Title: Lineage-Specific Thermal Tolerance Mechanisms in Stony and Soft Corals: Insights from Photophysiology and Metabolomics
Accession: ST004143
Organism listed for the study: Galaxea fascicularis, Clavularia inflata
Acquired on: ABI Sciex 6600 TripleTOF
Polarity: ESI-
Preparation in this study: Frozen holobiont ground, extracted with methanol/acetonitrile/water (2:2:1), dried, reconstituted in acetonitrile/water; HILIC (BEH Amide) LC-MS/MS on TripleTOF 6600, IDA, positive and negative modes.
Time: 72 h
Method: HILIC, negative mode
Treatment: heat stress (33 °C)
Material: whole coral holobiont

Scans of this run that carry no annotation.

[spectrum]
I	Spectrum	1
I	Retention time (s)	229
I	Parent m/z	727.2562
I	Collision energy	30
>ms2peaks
152.0376 <0.18>
226.0777 <1.00>

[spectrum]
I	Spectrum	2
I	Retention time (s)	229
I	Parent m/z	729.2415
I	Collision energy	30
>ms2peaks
106.9821 <0.21>
166.0558 <0.22>
226.0688 <0.14>
226.0831 <0.09>
228.0474 <0.37>
228.0592 <0.54>
228.0969 <0.19>
274.0409 <1.00>
441.1056 <0.33>
647.3137 <0.24>

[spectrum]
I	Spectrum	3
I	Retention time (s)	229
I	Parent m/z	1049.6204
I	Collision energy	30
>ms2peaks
541.2035 <0.01>
769.3854 <0.02>
795.3650 <0.02>
795.4009 <0.14>
813.4065 <0.07>
821.4140 <0.01>
1049.6255 <1.00>

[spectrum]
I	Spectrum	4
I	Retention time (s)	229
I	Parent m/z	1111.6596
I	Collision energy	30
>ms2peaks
1051.6426 <1.00>

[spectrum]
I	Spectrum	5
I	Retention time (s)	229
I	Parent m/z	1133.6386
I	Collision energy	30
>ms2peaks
795.3967 <0.07>
1051.6006 <0.42>
1051.6389 <0.84>
1073.6011 <0.54>
1073.6322 <1.00>
1073.6600 <0.46>

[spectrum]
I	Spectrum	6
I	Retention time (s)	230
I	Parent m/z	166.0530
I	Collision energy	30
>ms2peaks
79.9587 <1.00>

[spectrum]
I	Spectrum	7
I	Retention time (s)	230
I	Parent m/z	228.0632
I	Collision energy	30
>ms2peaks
59.0142 <0.50>
60.9933 <0.20>
79.9571 <1.00>
81.9531 <0.07>
106.9807 <0.23>
136.0057 <0.06>
154.0335 <0.37>

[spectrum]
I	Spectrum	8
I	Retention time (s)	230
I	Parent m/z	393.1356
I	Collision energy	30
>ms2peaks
59.0140 <0.23>
152.0384 <1.00>

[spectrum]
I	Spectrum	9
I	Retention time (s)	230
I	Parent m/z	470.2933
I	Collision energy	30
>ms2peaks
144.0784 <0.20>
257.0783 <0.47>
470.2959 <1.00>

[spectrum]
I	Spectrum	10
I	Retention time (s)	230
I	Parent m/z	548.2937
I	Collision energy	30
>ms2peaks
152.9909 <0.06>
152.9959 <0.41>
461.2698 <1.00>

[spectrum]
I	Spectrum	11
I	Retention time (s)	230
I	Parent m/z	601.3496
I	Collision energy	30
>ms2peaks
513.3109 <0.20>
557.3043 <0.04>
557.3277 <0.46>
557.3519 <0.04>
601.3531 <1.00>

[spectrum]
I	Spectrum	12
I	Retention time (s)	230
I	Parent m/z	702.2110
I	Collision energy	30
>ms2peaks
201.0199 <0.70>
201.0312 <1.00>

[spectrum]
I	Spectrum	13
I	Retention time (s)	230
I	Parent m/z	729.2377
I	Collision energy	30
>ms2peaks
106.9772 <0.54>
166.0552 <1.00>
226.0715 <0.23>
228.0484 <0.86>
228.0638 <0.31>
274.0388 <0.77>
647.2960 <0.39>
647.3234 <0.39>
669.2902 <0.67>

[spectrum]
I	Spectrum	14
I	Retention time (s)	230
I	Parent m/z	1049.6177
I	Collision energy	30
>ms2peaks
541.1774 <0.04>
559.1766 <0.02>
795.4000 <0.08>
795.4240 <0.02>
795.4469 <0.04>
813.3886 <0.07>
813.4128 <0.08>
821.4321 <0.04>
1049.6187 <1.00>

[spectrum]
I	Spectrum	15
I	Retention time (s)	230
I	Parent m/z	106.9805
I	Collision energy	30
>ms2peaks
79.9566 <1.00>

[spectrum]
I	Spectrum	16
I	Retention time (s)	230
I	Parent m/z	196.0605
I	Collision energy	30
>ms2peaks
69.0353 <0.37>
80.9636 <1.00>

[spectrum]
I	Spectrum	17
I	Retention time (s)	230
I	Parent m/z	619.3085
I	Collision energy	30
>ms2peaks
435.2472 <0.03>
575.2913 <0.33>
617.3522 <0.02>
619.3141 <1.00>

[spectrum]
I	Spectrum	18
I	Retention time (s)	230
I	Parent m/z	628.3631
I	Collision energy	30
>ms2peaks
312.2943 <0.01>
330.1789 <0.01>
383.2274 <0.01>
539.3190 <0.01>
598.3441 <0.08>
598.3604 <0.06>
598.4066 <0.01>
610.3494 <0.04>
628.3627 <1.00>

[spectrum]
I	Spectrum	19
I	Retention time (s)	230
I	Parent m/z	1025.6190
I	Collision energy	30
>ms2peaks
541.1792 <0.05>
559.1724 <0.01>
559.1901 <0.05>
647.2994 <0.01>
647.3336 <0.04>
769.3631 <0.03>
769.3879 <0.04>
797.4147 <0.14>
815.4266 <0.01>
815.4595 <0.01>
1025.6267 <1.00>

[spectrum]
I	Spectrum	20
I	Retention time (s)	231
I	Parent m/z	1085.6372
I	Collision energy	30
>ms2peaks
1025.6270 <1.00>

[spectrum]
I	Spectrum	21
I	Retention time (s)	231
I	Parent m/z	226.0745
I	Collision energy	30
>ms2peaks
59.0149 <0.86>
79.9576 <0.40>
152.0396 <1.00>

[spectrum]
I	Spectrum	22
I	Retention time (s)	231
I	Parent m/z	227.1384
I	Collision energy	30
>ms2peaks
59.0137 <1.00>
60.0177 <0.32>
79.9574 <0.49>
80.9554 <0.06>
112.9852 <0.05>
120.0430 <0.06>
152.0384 <0.36>
153.0401 <0.89>
200.0574 <0.06>

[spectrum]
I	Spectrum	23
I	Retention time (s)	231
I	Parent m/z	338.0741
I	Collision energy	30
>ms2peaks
59.0148 <0.26>
136.9890 <0.20>
248.9730 <1.00>

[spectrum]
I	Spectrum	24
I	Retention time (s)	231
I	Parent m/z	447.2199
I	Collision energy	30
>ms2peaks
171.0860 <0.27>
186.0593 <0.19>
417.2063 <1.00>
447.2178 <0.89>

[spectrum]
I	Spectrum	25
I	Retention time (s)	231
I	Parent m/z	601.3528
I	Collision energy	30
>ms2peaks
344.0215 <0.09>
557.3190 <0.22>
557.3383 <1.00>
601.3582 <0.89>

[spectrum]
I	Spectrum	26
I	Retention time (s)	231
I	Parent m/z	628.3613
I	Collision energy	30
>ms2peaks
598.3561 <0.16>
610.3605 <0.03>
626.3706 <0.01>
628.3657 <1.00>

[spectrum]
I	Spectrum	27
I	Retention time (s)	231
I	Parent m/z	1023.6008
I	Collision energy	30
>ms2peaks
541.1749 <0.05>
559.1824 <0.01>
628.3533 <0.02>
769.3974 <0.11>
787.3899 <0.04>
795.4003 <0.03>
795.4202 <0.03>
813.4211 <0.05>
861.5826 <0.02>
1023.6044 <1.00>

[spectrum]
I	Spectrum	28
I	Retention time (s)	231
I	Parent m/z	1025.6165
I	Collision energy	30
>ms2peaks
541.1455 <0.01>
541.1740 <0.04>
541.1992 <0.01>
559.1830 <0.04>
769.3631 <0.03>
769.3885 <0.05>
771.3962 <0.01>
787.3810 <0.02>
787.3983 <0.03>
797.4144 <0.07>
815.4126 <0.02>
863.5402 <0.02>
1023.5919 <0.02>
1025.6230 <1.00>

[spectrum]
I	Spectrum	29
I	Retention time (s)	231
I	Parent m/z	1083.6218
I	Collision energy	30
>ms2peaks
541.1733 <0.05>
769.3852 <0.04>
813.4178 <0.04>
1023.6086 <1.00>
1023.6368 <0.33>
1025.6226 <0.04>

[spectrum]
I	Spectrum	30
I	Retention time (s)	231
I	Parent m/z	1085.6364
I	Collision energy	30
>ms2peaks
1025.6262 <1.00>

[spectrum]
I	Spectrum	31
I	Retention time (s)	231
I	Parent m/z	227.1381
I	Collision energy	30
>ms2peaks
59.0160 <1.00>
60.0172 <0.29>
79.9594 <0.45>
96.0441 <0.06>
114.0572 <0.12>
152.0393 <0.24>
153.0418 <0.78>

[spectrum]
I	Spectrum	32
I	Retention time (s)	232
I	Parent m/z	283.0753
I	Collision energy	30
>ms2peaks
59.0135 <0.33>
61.9888 <1.00>
157.0360 <0.07>
201.0245 <0.11>

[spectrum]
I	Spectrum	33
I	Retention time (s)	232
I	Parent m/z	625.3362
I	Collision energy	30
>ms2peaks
309.2662 <0.07>
625.3384 <1.00>

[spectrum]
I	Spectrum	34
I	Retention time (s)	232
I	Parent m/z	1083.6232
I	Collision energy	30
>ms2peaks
1023.6136 <1.00>

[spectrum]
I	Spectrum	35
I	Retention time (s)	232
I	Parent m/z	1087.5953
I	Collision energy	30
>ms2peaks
1023.5989 <0.04>
1026.6154 <0.05>
1027.6451 <1.00>

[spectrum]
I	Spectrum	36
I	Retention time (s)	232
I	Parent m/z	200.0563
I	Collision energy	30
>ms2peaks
43.0000 <0.05>
61.9894 <1.00>

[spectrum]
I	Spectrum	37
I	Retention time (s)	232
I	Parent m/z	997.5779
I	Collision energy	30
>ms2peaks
599.3311 <0.30>
769.3915 <1.00>
787.3925 <0.23>

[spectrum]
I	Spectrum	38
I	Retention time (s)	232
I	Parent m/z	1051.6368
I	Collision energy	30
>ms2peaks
559.1859 <0.19>
795.3921 <1.00>
795.4317 <0.44>
884.6996 <0.12>

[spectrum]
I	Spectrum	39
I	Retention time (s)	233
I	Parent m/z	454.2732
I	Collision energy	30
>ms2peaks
454.2842 <1.00>

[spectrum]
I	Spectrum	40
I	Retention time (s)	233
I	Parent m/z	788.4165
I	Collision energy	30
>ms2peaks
405.2785 <0.16>
419.2408 <0.04>
599.3156 <0.70>
788.4119 <1.00>

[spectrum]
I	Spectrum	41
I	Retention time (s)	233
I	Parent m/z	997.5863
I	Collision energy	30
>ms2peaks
106.9804 <0.05>
541.1771 <1.00>
769.3979 <0.53>
787.3852 <0.27>
787.4147 <0.13>
902.7754 <0.14>

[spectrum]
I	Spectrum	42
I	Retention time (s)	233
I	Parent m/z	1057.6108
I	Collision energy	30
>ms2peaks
787.3903 <0.15>
997.5938 <1.00>

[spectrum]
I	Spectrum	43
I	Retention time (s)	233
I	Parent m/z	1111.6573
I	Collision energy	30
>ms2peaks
1051.5955 <0.04>
1051.6409 <1.00>
1051.7106 <0.19>

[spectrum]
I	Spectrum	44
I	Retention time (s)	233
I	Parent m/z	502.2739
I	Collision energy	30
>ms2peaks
216.9954 <1.00>
218.0047 <0.33>
502.2790 <0.51>

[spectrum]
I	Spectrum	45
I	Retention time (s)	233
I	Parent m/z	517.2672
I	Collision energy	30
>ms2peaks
61.9900 <0.06>
201.0402 <0.10>
217.0014 <1.00>
374.9875 <0.14>

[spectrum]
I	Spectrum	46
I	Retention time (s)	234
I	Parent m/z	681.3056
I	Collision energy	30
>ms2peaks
337.0153 <0.07>
355.0133 <0.08>
565.2604 <0.11>
599.3192 <1.00>
621.2758 <0.22>

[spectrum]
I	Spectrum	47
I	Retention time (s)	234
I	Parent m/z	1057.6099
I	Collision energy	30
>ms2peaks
769.3814 <0.09>
997.5983 <1.00>

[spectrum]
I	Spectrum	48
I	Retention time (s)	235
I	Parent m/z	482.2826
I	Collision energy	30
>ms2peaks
78.9586 <0.08>
395.2481 <1.00>

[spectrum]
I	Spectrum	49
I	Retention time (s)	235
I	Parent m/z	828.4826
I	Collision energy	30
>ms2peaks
106.9812 <0.01>
768.4557 <0.03>
798.4732 <0.05>
828.4845 <1.00>

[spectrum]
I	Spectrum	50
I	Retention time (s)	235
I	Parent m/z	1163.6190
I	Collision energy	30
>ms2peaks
1163.5870 <0.73>
1163.6208 <0.50>
1163.6512 <1.00>
1163.6931 <0.31>

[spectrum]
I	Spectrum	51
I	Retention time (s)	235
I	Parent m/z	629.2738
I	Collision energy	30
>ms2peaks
59.0118 <0.13>
106.9791 <0.06>
540.8339 <0.63>
599.3353 <0.80>
599.3675 <1.00>
611.3472 <0.81>
629.2788 <0.55>

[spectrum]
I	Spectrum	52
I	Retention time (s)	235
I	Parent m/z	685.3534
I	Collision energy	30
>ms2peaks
629.3467 <0.11>
685.3582 <1.00>

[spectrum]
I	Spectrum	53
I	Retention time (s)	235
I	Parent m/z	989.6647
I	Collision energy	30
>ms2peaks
986.5304 <1.00>

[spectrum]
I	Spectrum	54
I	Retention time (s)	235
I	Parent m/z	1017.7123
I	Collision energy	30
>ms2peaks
1017.6384 <0.12>
1017.6840 <0.84>
1017.7151 <1.00>
1017.7380 <0.19>

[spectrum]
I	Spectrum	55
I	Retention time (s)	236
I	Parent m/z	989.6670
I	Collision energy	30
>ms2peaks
989.5475 <0.01>
989.6101 <0.01>
989.6782 <1.00>
989.7700 <0.01>

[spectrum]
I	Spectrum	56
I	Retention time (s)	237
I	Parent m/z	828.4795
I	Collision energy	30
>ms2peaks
717.2615 <0.01>
754.5923 <0.01>
768.4538 <0.01>
780.4603 <0.01>
798.4720 <0.03>
810.4834 <0.01>
828.4824 <1.00>

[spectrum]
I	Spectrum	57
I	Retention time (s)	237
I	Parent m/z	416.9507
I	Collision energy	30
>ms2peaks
59.0162 <0.30>
130.0854 <0.12>
241.0074 <0.33>
256.9750 <0.23>
256.9885 <0.17>
259.0183 <0.60>
274.9492 <0.26>
338.9740 <0.16>
355.0041 <0.20>
356.9684 <0.13>
356.9884 <1.00>
372.9685 <0.14>
387.2066 <0.21>
398.9933 <0.14>

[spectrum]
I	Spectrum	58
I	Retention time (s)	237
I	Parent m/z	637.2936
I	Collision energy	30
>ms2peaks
106.9775 <0.01>
593.2629 <0.23>
605.3362 <0.07>
637.2963 <1.00>

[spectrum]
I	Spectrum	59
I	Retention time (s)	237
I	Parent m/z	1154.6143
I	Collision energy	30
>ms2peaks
1154.5962 <1.00>
1154.7194 <0.06>

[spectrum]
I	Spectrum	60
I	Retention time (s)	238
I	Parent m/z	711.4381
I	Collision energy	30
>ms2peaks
61.9883 <0.02>
571.2982 <0.02>
711.4391 <1.00>

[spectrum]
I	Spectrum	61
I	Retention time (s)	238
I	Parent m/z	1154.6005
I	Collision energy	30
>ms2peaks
61.9895 <0.01>
1123.7120 <0.04>
1154.6097 <1.00>

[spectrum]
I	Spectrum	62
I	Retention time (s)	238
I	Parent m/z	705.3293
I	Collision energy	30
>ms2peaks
289.1809 <0.17>
307.1900 <1.00>
397.1317 <0.20>
415.1444 <0.78>
705.3326 <0.21>

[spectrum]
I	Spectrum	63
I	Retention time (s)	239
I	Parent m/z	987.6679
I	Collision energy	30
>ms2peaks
987.5093 <0.04>
987.5600 <0.06>
987.6739 <1.00>

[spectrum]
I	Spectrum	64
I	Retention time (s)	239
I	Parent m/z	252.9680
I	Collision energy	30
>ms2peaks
61.9892 <0.13>
174.9401 <1.00>
239.9956 <0.17>
240.8017 <0.26>
240.8649 <0.09>
241.0751 <0.17>
241.1862 <0.17>
241.8328 <0.26>
242.8836 <0.09>
244.7395 <0.26>
244.9185 <0.35>

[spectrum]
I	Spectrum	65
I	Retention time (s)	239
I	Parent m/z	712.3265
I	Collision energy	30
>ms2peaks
668.3068 <0.07>
712.3270 <1.00>

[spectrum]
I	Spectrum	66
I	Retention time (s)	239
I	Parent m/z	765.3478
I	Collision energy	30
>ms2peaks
307.1898 <0.51>
397.1271 <0.54>
415.1377 <0.77>
705.2947 <0.23>
705.3075 <0.17>
705.3420 <1.00>

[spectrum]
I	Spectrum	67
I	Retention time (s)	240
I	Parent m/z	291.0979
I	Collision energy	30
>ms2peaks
59.0148 <0.12>
61.9879 <0.12>
109.0413 <0.24>
127.0504 <0.69>
156.9833 <0.38>
174.9892 <0.40>
212.9393 <1.00>
230.9412 <0.12>
230.9570 <0.81>
254.9467 <0.36>
272.9651 <0.50>

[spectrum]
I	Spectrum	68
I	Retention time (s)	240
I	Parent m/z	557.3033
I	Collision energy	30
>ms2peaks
59.0159 <0.03>
241.0152 <0.02>
317.0074 <0.04>
377.2465 <0.10>
513.3014 <0.05>
527.3182 <0.11>
555.5397 <0.04>
557.3077 <1.00>

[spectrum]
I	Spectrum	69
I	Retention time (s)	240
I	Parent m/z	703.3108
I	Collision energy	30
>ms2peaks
287.1511 <0.36>
305.1664 <0.20>
305.1826 <0.07>
397.1318 <0.11>
415.1446 <1.00>

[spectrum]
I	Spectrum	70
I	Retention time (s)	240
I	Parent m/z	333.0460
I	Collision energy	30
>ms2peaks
59.0163 <0.08>
96.9592 <0.14>
173.0133 <0.09>
174.9925 <0.26>
180.9803 <0.05>
217.0034 <0.21>
232.9267 <0.07>
241.0027 <0.23>
254.9579 <0.05>
270.9777 <0.06>
272.9625 <0.14>
296.9644 <0.06>
314.9785 <0.08>
333.0482 <1.00>

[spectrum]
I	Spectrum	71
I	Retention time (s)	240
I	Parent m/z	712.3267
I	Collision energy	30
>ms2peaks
61.9929 <0.01>
668.3079 <0.03>
668.3333 <0.01>
710.0647 <0.02>
712.3338 <1.00>

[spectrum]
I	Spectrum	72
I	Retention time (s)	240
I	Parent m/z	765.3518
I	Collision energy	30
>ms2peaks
307.1894 <0.79>
397.1331 <0.46>
415.1386 <1.00>
509.1901 <0.05>
705.3302 <0.77>

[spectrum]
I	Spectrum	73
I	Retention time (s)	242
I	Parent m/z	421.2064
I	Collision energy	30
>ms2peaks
59.0137 <0.22>
59.0180 <0.06>
74.0282 <0.10>
155.0882 <0.19>
228.1043 <0.46>
231.0177 <0.23>
259.1451 <0.80>
359.2125 <0.07>
377.1831 <1.00>

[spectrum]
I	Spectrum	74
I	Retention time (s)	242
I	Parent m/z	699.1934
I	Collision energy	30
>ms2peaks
463.1670 <0.07>
492.1782 <0.94>
493.1890 <0.77>
519.1600 <0.53>
523.1838 <0.11>
523.1977 <0.21>
535.1707 <0.12>
551.1768 <0.11>
551.1974 <0.69>
579.1507 <1.00>
580.1497 <0.70>
580.1740 <0.54>
581.1660 <0.24>
595.1721 <0.06>

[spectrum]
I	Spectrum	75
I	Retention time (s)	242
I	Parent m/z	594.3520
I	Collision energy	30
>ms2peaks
313.1834 <0.06>
353.1873 <0.10>
354.2588 <0.10>
411.2613 <1.00>
425.2761 <0.14>
426.2559 <0.14>
576.3530 <0.04>

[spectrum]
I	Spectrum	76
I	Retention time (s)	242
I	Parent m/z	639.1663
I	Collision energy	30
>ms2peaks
491.1717 <0.06>
492.1806 <1.00>
493.1851 <0.14>
519.1787 <0.26>
523.1958 <0.11>
535.1777 <0.04>
536.1749 <0.04>
551.1882 <0.34>
563.1525 <0.06>
579.1530 <0.17>
580.1534 <0.18>
580.1772 <0.19>

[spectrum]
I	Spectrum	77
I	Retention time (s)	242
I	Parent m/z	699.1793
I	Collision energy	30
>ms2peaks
491.1677 <0.12>
492.1795 <0.90>
493.1653 <0.08>
493.1869 <0.11>
519.1537 <0.19>
519.1756 <0.33>
535.1482 <0.14>
535.1660 <0.11>
551.1970 <0.56>
563.1595 <0.14>
579.1479 <0.96>
580.1563 <1.00>
595.1989 <0.08>
639.1783 <0.11>

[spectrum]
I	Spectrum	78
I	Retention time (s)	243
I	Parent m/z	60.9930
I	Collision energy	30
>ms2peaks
41.9978 <0.49>
43.0002 <1.00>

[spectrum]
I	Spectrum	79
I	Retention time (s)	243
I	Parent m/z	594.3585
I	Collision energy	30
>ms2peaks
182.0735 <0.04>
283.1710 <0.06>
313.1799 <0.03>
313.1873 <0.05>
353.1761 <0.07>
354.2062 <0.03>
354.2392 <0.05>
369.2556 <0.07>
411.2685 <0.48>
426.2692 <0.21>
426.2854 <0.05>
440.2900 <0.05>
550.3703 <0.13>
594.3634 <1.00>

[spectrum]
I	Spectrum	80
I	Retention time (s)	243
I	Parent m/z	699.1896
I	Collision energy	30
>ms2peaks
491.1804 <0.14>
492.1820 <0.90>
493.1809 <0.22>
519.1638 <0.56>
523.1924 <0.18>
535.1554 <0.05>
535.1749 <0.11>
551.1956 <0.50>
563.1520 <0.33>
579.1539 <0.78>
579.2122 <0.07>
580.1599 <1.00>
581.1964 <0.07>
639.1567 <0.12>

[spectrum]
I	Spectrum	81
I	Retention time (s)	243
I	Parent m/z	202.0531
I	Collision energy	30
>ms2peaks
59.0146 <1.00>
60.0178 <0.08>

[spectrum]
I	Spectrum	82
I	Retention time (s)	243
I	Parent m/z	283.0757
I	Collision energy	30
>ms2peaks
61.9889 <1.00>

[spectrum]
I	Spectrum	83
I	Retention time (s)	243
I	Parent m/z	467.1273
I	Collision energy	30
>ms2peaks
138.0553 <0.54>
168.0662 <1.00>

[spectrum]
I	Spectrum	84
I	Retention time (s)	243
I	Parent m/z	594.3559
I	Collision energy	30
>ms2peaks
128.0734 <0.09>
182.0802 <0.18>
213.1230 <0.08>
222.1601 <0.04>
340.1992 <0.30>
369.2362 <0.21>
384.2178 <0.11>
393.2596 <0.27>
411.2767 <0.93>
426.2682 <1.00>
550.3604 <0.63>

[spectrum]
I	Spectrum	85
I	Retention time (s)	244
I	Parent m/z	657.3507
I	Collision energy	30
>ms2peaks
61.9893 <1.00>
594.3568 <0.71>

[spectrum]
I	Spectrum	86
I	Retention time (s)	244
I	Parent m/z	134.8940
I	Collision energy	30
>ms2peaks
92.0238 <0.33>
99.9276 <1.00>
99.9529 <0.26>
116.9512 <0.94>
134.8931 <0.61>

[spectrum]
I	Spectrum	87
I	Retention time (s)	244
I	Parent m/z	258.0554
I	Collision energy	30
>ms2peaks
61.9900 <1.00>

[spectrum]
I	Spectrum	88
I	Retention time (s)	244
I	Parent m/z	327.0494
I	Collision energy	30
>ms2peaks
59.0148 <0.08>
61.9892 <1.00>
105.9922 <0.45>
147.0285 <0.06>
265.1455 <0.32>

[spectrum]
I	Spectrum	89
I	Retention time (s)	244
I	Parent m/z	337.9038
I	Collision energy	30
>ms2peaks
116.9281 <0.59>
248.9783 <1.00>

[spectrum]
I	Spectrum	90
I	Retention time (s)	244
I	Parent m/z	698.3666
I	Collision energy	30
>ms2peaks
654.2897 <0.10>
698.3694 <1.00>

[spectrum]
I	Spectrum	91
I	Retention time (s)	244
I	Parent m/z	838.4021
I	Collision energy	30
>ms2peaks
794.3746 <0.28>
838.4126 <1.00>
